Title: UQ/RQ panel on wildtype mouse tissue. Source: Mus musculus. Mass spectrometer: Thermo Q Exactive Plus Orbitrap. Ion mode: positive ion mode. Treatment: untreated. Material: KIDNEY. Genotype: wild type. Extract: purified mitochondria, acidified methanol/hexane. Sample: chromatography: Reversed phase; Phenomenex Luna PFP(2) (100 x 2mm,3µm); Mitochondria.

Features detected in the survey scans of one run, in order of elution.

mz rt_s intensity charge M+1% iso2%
622.375 587 3.7e4 - - -
942.469 587 7.0e4 - - -
880.464 587 5.5e4 - - -
814.012 587 4.9e4 - - -
753.550 587 1.1e5 - - -
823.622 587 5.7e4 - - -
976.777 587 4.2e4 - - -
648.390 587 4.0e4 - - -
745.590 587 1.4e5 - - -
802.685 587 1.0e5 - - -
757.558 587 9.3e4 - - -
861.438 587 1.3e5 - - -
792.998 587 7.1e4 - - -
945.484 587 6.1e4 - - -
923.496 587 5.9e4 - - -
884.741 587 3.9e4 - - -
902.733 587 9.4e4 - - -
803.474 587 7.7e4 - - -
889.572 587 7.0e4 - - -
795.009 587 5.3e4 - - -
773.000 587 4.2e4 - - -
716.545 587 3.8e4 - - -
806.982 587 3.6e4 - - -
830.579 587 1.5e5 - - -
636.387 587 5.9e4 - - -
929.591 587 5.4e4 - - -
818.459 587 5.0e4 1 64 -
796.447 587 1.1e5 - - -
740.304 587 1.1e5 - - -
944.494 587 1.0e5 - - -
907.490 587 7.5e4 - - -
880.442 587 6.7e4 - - -
862.635 587 3.9e4 - - -
940.452 588 1.1e5 - - -
901.554 588 1.1e5 - - -
898.485 588 4.8e4 - - -
845.446 588 3.7e4 - - -
853.492 588 3.8e4 - - -
805.570 588 1.1e5 - - -
861.424 588 1.3e5 - - -
